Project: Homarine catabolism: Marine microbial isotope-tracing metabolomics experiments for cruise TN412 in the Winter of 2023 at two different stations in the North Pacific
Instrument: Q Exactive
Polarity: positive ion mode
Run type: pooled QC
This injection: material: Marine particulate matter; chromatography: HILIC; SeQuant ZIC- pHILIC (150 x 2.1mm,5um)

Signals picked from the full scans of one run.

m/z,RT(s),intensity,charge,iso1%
84.056,686,1.8e5,-,-
123.067,686,1.7e5,-,-
151.098,686,1.4e5,-,-
136.087,686,1.4e5,-,-
200.994,686,1.4e5,-,-
179.093,686,1.3e5,-,-
113.071,686,1.2e5,-,-
125.071,686,1.2e5,-,-
149.082,686,1.2e5,-,-
175.098,686,1.1e5,-,-
164.093,686,1.1e5,-,-
138.066,686,1.0e5,-,-
126.066,686,9.8e4,-,-
152.082,686,8.9e4,-,-
165.077,686,8.4e4,-,-
167.093,686,8.3e4,-,-
193.108,686,8.1e4,-,-
163.098,686,7.7e4,-,-
161.082,686,7.1e4,-,-
108.056,686,6.9e4,-,-
199.998,686,6.4e4,-,-
165.114,686,6.3e4,-,-
166.098,686,6.3e4,-,-
202.109,686,6.3e4,-,-
60.058,686,6.3e4,-,-
220.119,686,6.0e4,-,-
188.093,686,5.4e4,-,-
134.071,686,5.1e4,-,-
139.098,686,4.9e4,-,-
111.092,686,4.7e4,-,-
127.087,686,4.6e4,-,-
217.107,686,4.1e4,-,-
105.045,686,3.9e4,-,-
173.082,686,3.8e4,-,-
96.056,686,3.6e4,-,-
101.071,687,2.8e5,-,-
102.067,687,2.0e5,-,-
60.064,687,1.8e5,-,-
99.056,687,1.6e5,-,-
85.077,687,1.5e5,-,-
99.067,687,1.1e5,-,-
117.066,687,1.0e5,-,-
155.093,687,1.0e5,-,-
154.098,687,9.3e4,-,-
100.051,687,9.3e4,-,-
194.104,687,8.1e4,-,-
128.082,687,7.9e4,-,-
87.092,687,7.7e4,-,-
141.077,687,7.4e4,-,-
208.119,687,7.4e4,-,-
142.061,687,7.3e4,-,-
170.092,687,6.7e4,-,-
153.077,687,6.6e4,-,-
114.066,687,6.3e4,-,-
116.082,687,6.3e4,-,-
89.071,687,6.0e4,-,-
169.108,687,5.8e4,-,-
130.098,687,5.6e4,-,-
115.087,687,5.5e4,-,-
131.082,687,5.5e4,-,-
100.040,687,4.8e4,-,-
197.103,687,4.6e4,-,-
102.055,687,4.5e4,-,-
113.082,687,4.4e4,-,-
145.097,687,4.2e4,-,-
114.055,687,4.0e4,-,-
234.134,687,3.9e4,-,-
76.076,687,3.6e4,-,-
210.076,688,5.0e4,-,-
139.018,689,3.2e5,-,-
101.108,689,5.3e4,-,-
73.065,689,5.0e4,-,-
183.160,689,4.5e4,-,-
217.155,689,4.4e4,-,-
99.044,689,3.4e4,-,-
237.987,689,1.9e5,-,-
414.981,689,8.6e4,-,-
180.073,689,4.8e4,-,-
503.912,689,4.4e4,-,-
196.961,689,3.9e4,-,-
165.064,689,3.5e4,-,-
543.941,689,3.5e4,-,-
416.978,689,3.4e4,-,-
438.998,689,3.2e4,-,-
225.207,690,6.1e4,-,-
353.936,690,5.4e4,-,-
246.110,690,3.4e4,-,-
368.098,691,9.0e4,-,-
382.130,691,5.5e4,-,-
90.055,692,3.2e5,-,-
398.968,692,4.3e4,-,-
216.095,692,3.9e4,-,-
136.022,693,7.6e4,-,-
64.016,693,4.3e4,-,-
190.956,693,3.5e4,-,-
113.110,694,1.2e5,-,-
75.100,694,6.5e4,-,-
91.543,695,6.6e4,-,-
110.097,695,5.1e4,-,-
132.066,695,4.2e4,-,-
